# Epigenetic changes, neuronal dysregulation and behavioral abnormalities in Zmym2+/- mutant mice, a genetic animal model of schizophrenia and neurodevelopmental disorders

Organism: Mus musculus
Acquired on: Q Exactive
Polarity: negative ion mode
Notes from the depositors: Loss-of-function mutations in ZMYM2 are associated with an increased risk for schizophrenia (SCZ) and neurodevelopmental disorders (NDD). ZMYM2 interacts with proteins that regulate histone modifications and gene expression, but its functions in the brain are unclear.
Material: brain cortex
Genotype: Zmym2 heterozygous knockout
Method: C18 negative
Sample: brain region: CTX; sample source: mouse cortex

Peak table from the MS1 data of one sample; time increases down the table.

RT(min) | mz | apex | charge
15.05 | 394.262 | 4.5e5 | 1
15.05 | 355.264 | 3.2e5 | 1
15.06 | 96.960 | 1.2e6 | -
15.07 | 83.025 | 6.3e5 | -
15.08 | 110.007 | 1.6e6 | -
15.11 | 107.036 | 2.4e6 | 1
15.11 | 131.036 | 8.0e5 | -
15.11 | 145.052 | 7.5e5 | -
15.11 | 133.052 | 4.4e5 | -
15.11 | 130.041 | 3.7e5 | -
15.11 | 90.009 | 3.4e5 | -
15.11 | 92.025 | 3.2e5 | -
15.11 | 157.052 | 3.1e5 | -
15.11 | 172.062 | 3.0e5 | -
15.11 | 96.960 | 8.5e5 | -
15.12 | 110.007 | 1.4e6 | -
15.12 | 150.013 | 3.7e5 | -
15.13 | 117.928 | 1.1e6 | -
15.13 | 131.036 | 7.1e5 | -
15.15 | 133.999 | 2.0e6 | -
15.15 | 150.012 | 3.8e5 | -
15.15 | 149.988 | 9.1e5 | -
15.15 | 149.988 | 8.7e5 | -
15.15 | 157.052 | 6.9e5 | -
15.15 | 172.062 | 5.0e5 | -
15.15 | 109.000 | 3.4e5 | -
15.15 | 120.057 | 3.3e5 | -
15.15 | 116.025 | 3.1e5 | -
15.15 | 171.067 | 3.0e5 | -
15.15 | 121.052 | 3.0e5 | -
15.16 | 117.928 | 1.2e6 | -
15.16 | 83.025 | 5.7e5 | -
15.17 | 107.036 | 1.5e6 | -
15.18 | 150.012 | 3.5e5 | -
15.20 | 133.999 | 1.9e6 | -
15.20 | 146.011 | 1.7e6 | -
15.20 | 161.913 | 8.2e5 | -
15.20 | 109.000 | 3.2e5 | -
15.22 | 133.999 | 1.7e6 | -
15.22 | 131.036 | 7.6e5 | -
15.22 | 130.041 | 3.3e5 | -
15.22 | 172.062 | 3.2e5 | -
15.23 | 133.999 | 1.8e6 | -
15.23 | 150.012 | 2.8e5 | -
15.25 | 107.036 | 4.9e5 | -
15.25 | 305.248 | 5.8e5 | 1
15.25 | 79.957 | 3.0e5 | -
15.27 | 133.999 | 1.9e6 | -
15.27 | 150.991 | 1.3e6 | -
15.28 | 149.974 | 3.6e5 | -
15.28 | 256.236 | 2.0e6 | 1
15.28 | 131.036 | 1.6e6 | -
15.28 | 145.052 | 1.2e6 | -
15.28 | 107.044 | 8.4e5 | -
15.28 | 90.009 | 7.4e5 | -
15.28 | 157.052 | 6.0e5 | -
15.28 | 133.052 | 6.0e5 | -
15.28 | 121.052 | 5.8e5 | -
15.28 | 172.062 | 5.4e5 | -
15.28 | 130.041 | 4.7e5 | -
15.28 | 132.057 | 4.3e5 | -
15.28 | 159.067 | 3.6e5 | -
15.28 | 116.025 | 3.4e5 | -
15.28 | 186.078 | 3.4e5 | -
15.29 | 115.921 | 1.2e6 | 1
15.29 | 136.891 | 1.1e6 | -
15.29 | 202.965 | 4.1e5 | -
15.29 | 511.472 | 3.8e5 | -
15.29 | 109.000 | 3.4e5 | -
15.29 | 192.944 | 3.6e5 | -
15.30 | 136.999 | 4.6e5 | 1
15.31 | 161.913 | 1.8e6 | -
15.31 | 138.970 | 1.2e6 | -
15.31 | 124.988 | 3.5e5 | -
15.31 | 124.004 | 3.2e5 | -
15.31 | 133.999 | 2.4e6 | -
15.31 | 146.011 | 2.3e6 | -
15.31 | 220.976 | 2.3e6 | -
15.31 | 190.965 | 1.9e6 | 1
15.31 | 210.991 | 1.6e6 | 1
15.31 | 208.976 | 1.3e6 | -
15.31 | 117.929 | 1.2e6 | -
15.31 | 115.004 | 9.7e5 | 1
15.31 | 224.971 | 9.7e5 | 1
15.31 | 226.986 | 8.2e5 | -
15.31 | 205.000 | 5.7e5 | -
15.31 | 188.966 | 5.2e5 | -
15.31 | 152.986 | 5.0e5 | -
15.31 | 135.895 | 4.5e5 | -
15.31 | 340.210 | 4.4e5 | -
15.31 | 140.986 | 4.0e5 | -
15.31 | 79.957 | 3.9e5 | -
15.31 | 194.960 | 3.8e5 | -
15.31 | 168.981 | 3.0e5 | -
15.31 | 206.960 | 3.0e5 | -
15.31 | 130.998 | 3.0e5 | -
15.32 | 110.007 | 2.3e6 | -
15.32 | 843.549 | 7.4e5 | 1
15.32 | 198.991 | 4.0e5 | -
15.33 | 134.895 | 1.2e6 | -
